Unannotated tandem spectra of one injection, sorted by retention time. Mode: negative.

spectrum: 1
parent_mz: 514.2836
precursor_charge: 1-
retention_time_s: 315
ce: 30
peak_mz: [514.2834,57.1437]
intensity: [10000,386]

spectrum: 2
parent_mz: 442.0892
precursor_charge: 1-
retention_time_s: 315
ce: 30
peak_mz: [442.0892,407.1200,253.2162,196.8855,160.8419,160.8167,148.0435,145.9816,116.9290]
intensity: [10000,396,291,112,8418,156,181,114,124]

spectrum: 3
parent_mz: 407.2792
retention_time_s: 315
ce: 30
peak_mz: [407.2753,145.0979,80.9649,79.9572,78.9589]
intensity: [10000,210,54,54,76]

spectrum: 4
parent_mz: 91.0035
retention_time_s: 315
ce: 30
peak_mz: [44.9981]
intensity: [10000]

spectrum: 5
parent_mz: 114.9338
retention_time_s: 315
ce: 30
peak_mz: [114.9338,99.9258,97.9311]
intensity: [10000,80,177]

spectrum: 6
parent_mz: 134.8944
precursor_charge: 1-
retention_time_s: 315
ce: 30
peak_mz: [134.9211,134.9156,134.8943,134.8678]
intensity: [71,58,10000,210]

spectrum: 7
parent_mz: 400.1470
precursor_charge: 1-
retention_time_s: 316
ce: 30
peak_mz: [400.1471,364.1701,362.1766,346.1590,320.1807,278.0521,199.8498,161.9173,141.9360,135.9022,124.0076,119.9074,118.8995,103.9124,99.9257,83.9311]
intensity: [10000,5986,130,212,284,69,90,159,128,1236,101,1221,2328,2327,657,127]

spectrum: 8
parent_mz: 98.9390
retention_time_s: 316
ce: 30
peak_mz: [98.9389,55.0190]
intensity: [10000,112]

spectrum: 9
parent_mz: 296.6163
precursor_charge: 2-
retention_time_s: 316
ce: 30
peak_mz: [497.2768,496.2724,296.6160,96.9599]
intensity: [76,283,10000,273]

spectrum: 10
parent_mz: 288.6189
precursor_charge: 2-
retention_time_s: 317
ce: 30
peak_mz: [481.2842,480.2780,288.6186,96.9599]
intensity: [79,288,10000,315]

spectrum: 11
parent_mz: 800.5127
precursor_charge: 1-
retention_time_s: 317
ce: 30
peak_mz: [800.5114,496.2720,116.9282,88.9479,88.9402]
intensity: [10000,112,65,442,59]

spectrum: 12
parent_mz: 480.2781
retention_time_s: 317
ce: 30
peak_mz: [480.2750,284.2658,283.2635,255.2314,199.8512,184.8625,116.9280,112.9856,96.9603,56.0140]
intensity: [10000,119,341,96,60,88,68,64,235,53]

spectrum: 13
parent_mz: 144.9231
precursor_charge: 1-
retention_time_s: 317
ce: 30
peak_mz: [144.9232,101.9336,100.9333]
intensity: [183,188,10000]

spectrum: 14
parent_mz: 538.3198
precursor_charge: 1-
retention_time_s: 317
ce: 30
peak_mz: [538.3186,451.2814,437.2649,310.2829,309.2798,301.1335,299.1187,274.0745,152.9955,150.9938,140.0114,124.0070,113.0241,79.9571,78.9589]
intensity: [10000,287,71,102,91,56,138,107,740,56,56,138,103,89,102]

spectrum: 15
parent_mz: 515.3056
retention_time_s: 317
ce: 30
peak_mz: [515.2991,57.2570]
intensity: [10000,296]

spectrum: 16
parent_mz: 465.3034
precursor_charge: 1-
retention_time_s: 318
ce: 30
peak_mz: [465.3026,96.9599]
intensity: [10000,745]

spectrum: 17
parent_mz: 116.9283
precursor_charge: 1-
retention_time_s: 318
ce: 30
peak_mz: [116.9282,99.9257,73.0294]
intensity: [10000,136,51]

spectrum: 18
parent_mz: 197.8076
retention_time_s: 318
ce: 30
peak_mz: [197.8076,162.8388,160.8419]
intensity: [10000,6113,2317]

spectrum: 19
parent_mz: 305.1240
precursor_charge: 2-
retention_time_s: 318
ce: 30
peak_mz: [514.2953,513.2878,512.2633,402.5464,305.1238,135.5327,123.6884,109.8337,104.5002,99.8462,96.9599,82.6570]
intensity: [92,252,70,74,10000,77,68,68,81,67,389,64]

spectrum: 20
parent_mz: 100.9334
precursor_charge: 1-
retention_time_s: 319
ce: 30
peak_mz: [100.9333,99.9256]
intensity: [10000,90]

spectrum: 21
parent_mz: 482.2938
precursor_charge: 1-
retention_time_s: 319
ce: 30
peak_mz: [482.2932,255.2321,152.9957,96.9598]
intensity: [10000,251,54,57]

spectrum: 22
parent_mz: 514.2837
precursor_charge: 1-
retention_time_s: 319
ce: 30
peak_mz: [514.2833,57.1437]
intensity: [10000,402]

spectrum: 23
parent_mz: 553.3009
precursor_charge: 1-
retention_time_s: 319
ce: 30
peak_mz: [553.2966,491.3014,378.2743,377.2685,359.2575,175.0244,157.0140,152.9957,129.0192,117.0190,116.9286,113.0241,103.0034,99.0085,95.0137,85.0293,75.0086,59.0137]
intensity: [5151,604,502,10000,417,3137,456,987,406,528,378,9531,977,1089,793,2164,809,628]

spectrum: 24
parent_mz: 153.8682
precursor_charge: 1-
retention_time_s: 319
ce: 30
peak_mz: [153.8683,143.1884,57.9891]
intensity: [10000,54,50]

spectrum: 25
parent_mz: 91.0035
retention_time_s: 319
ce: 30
peak_mz: [44.9981]
intensity: [10000]

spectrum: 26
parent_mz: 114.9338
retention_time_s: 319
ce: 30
peak_mz: [114.9338,99.9256,97.9312]
intensity: [10000,86,173]

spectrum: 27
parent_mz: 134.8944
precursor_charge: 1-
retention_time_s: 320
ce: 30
peak_mz: [134.9215,134.9153,134.8943,134.8677]
intensity: [74,52,10000,224]

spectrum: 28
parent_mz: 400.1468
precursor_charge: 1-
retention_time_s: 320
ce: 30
peak_mz: [400.1465,382.0381,365.1753,364.1700,364.1108,346.1613,320.1809,212.0162,199.8527,191.9463,163.2122,135.9023,124.0071,119.9074,118.8996,103.9124,99.9257,85.0296]
intensity: [10000,238,148,5776,192,112,284,97,117,106,99,1163,9053,1059,2419,2563,646,135]

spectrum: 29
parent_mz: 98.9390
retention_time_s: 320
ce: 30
peak_mz: [98.9390,58.9543,55.0189]
intensity: [10000,58,103]

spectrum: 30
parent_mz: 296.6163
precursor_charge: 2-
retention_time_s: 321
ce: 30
peak_mz: [497.2770,496.2721,296.6160,134.8945,96.9599]
intensity: [94,279,10000,72,276]

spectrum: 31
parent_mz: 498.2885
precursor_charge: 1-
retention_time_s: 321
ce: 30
peak_mz: [498.2890,480.2809,438.2983,434.2639,367.1680,284.2679,283.2639,270.2501,116.9287,100.9334,96.9601]
intensity: [10000,123,108,71,58,194,93,69,57,93,102]

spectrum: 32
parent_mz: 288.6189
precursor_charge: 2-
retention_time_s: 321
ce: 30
peak_mz: [481.2800,480.2775,288.6187,227.3106,96.9597]
intensity: [71,243,10000,54,312]

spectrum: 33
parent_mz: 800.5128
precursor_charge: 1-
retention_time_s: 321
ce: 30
peak_mz: [800.5110,496.2715,116.9283,88.9479,88.9401]
intensity: [10000,140,58,446,65]

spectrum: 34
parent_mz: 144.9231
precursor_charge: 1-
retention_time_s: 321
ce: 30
peak_mz: [144.9232,116.9283,101.9334,100.9333]
intensity: [206,114,190,10000]

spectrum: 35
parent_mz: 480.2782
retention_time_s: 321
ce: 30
peak_mz: [480.2732,284.2662,283.2626,255.2290,184.8627,152.9948,96.9597,82.9042,72.0992]
intensity: [10000,112,355,70,131,126,187,77,54]

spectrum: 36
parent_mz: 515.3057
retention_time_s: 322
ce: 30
peak_mz: [515.5032,515.2993,515.0953,514.2842]
intensity: [66,10000,64,193]

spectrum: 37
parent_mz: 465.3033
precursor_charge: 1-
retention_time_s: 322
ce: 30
peak_mz: [465.3027,96.9599]
intensity: [10000,737]

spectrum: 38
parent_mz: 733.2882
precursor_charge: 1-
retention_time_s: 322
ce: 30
peak_mz: [733.2869,715.2801,697.2622,557.2537,274.9492,258.9543,256.9388,230.9590,212.9493,198.9340,194.9387,182.9382,170.9386,158.9391,154.9438,142.9436,116.9283,100.9333]
intensity: [10000,568,729,614,5752,409,2576,572,1230,447,487,303,481,362,1711,671,4268,561]

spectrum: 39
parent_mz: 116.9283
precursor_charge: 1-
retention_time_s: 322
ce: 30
peak_mz: [116.9282,99.9256,73.0294]
intensity: [10000,131,52]

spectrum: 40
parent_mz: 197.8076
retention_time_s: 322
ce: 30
peak_mz: [197.8075,162.8387,160.8418]
intensity: [10000,6602,2512]

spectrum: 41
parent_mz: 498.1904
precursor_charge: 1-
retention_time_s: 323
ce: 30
peak_mz: [498.1908,462.1711,436.1897,434.1732,418.1791,393.1844,367.1681,352.2596,334.2488,309.2544,283.2667,269.2477,252.9567,170.9394,116.9282,115.9445,100.9334,96.9601]
intensity: [4294,1844,2899,1386,5735,4975,3199,3392,1303,3998,2595,1405,2388,1566,3281,1575,10000,1758]

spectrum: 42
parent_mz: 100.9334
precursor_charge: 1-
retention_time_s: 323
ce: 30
peak_mz: [100.9333,99.9255]
intensity: [10000,88]

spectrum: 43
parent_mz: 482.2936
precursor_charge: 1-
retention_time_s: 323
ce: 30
peak_mz: [482.2933,255.2326,152.9953,100.9332,96.9602]
intensity: [10000,422,175,74,110]

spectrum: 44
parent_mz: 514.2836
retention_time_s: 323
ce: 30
peak_mz: [514.4829,514.2831,514.0815,513.2816]
intensity: [67,10000,97,220]

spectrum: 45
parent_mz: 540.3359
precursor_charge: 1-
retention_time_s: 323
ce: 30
peak_mz: [540.3354,301.1344,255.2335,116.9286,79.9574,60.0384,60.0343]
intensity: [10000,135,100,100,64,389,54]

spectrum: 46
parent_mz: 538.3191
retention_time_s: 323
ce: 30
peak_mz: [538.3195,478.2923,451.2813,437.2676,310.2833,309.2802,301.1357,299.1196,274.0748,253.2168,224.0701,152.9955,150.9951,140.0117,124.0071,116.9280,79.9573,78.9591]
intensity: [10000,176,494,71,141,156,103,176,116,649,70,1197,109,96,145,316,93,191]

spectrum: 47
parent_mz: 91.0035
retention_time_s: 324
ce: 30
peak_mz: [44.9981]
intensity: [10000]

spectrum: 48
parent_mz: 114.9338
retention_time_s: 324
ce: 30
peak_mz: [114.9338,99.9259,97.9311]
intensity: [10000,91,142]

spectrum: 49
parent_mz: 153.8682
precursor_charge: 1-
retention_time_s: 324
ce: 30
peak_mz: [153.8683]
intensity: [10000]

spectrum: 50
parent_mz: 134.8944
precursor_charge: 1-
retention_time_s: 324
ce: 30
peak_mz: [134.9216,134.8943,134.8676]
intensity: [78,10000,237]

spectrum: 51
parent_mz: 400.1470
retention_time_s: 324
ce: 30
peak_mz: [400.1464,364.1702,284.2412,283.2380,255.2326,135.9022,131.0461,124.0071,119.9074,118.8995,114.0194,103.9123,99.9251,96.0088]
intensity: [3201,1859,527,175,120,401,114,10000,342,745,217,662,244,210]

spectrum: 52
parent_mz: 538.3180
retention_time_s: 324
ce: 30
peak_mz: [538.3195,493.2107,478.2934,451.2815,437.2655,310.2838,309.2809,299.1216,253.2173,224.0691,171.0073,152.9955,150.9953,140.0119,124.0076,116.9282,79.9574,78.9590]
intensity: [10000,200,136,466,59,208,119,134,375,61,70,1211,81,104,119,92,131,159]

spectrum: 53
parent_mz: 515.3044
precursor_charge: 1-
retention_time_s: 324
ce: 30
peak_mz: [515.5045,515.3012,515.0987,514.2836]
intensity: [68,10000,56,100]

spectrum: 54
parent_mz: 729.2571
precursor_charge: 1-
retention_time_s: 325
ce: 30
peak_mz: [729.2565,711.2472,553.2251,274.9493,257.9451,256.9389,230.9595,212.9491,198.9337,194.9387,184.9543,182.9388,170.9386,158.9389,154.9438,142.9439,116.9282,100.9333]
intensity: [6592,1401,485,10000,556,4180,1027,1466,788,842,497,660,669,426,3633,996,5293,1146]

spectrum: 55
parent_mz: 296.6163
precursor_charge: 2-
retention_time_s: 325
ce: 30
peak_mz: [497.2765,496.2727,296.6160,279.1962,96.9599]
intensity: [75,292,10000,100,307]

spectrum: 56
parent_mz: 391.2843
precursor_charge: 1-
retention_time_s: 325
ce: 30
peak_mz: [391.2824,255.2324]
intensity: [10000,250]

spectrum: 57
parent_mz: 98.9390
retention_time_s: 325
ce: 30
peak_mz: [98.9389,71.0138,55.0190]
intensity: [10000,53,51]

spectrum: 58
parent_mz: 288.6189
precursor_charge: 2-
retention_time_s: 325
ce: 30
peak_mz: [480.2769,288.6187,96.9599]
intensity: [261,10000,296]

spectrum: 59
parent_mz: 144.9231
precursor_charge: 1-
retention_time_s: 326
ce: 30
peak_mz: [144.9232,101.9335,100.9333]
intensity: [225,183,10000]

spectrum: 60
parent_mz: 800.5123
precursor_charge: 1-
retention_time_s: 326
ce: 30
peak_mz: [800.5110,496.2739,408.2819,407.2790,391.2824,88.9479,88.9402]
intensity: [10000,143,194,420,102,449,59]

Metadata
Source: Mus musculus
Instrument: Thermo Orbitrap Exploris 120
Study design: Young mice were gavaged with sodium fluoride at low or high dose or with saline for 8 weeks to test how fluoride affects the intestinal barrier and gut microbiota. Ileal contents were profiled by untargeted metabolomics to link metabolite changes to barrier and cytoskeleton effects.
Sample: material: ileal contents; strain: C57BL/6J; treatment: sodium fluoride (gavage); dose: 24 mg/kg; time: 8 weeks; extract: 80% methanol-water
Study: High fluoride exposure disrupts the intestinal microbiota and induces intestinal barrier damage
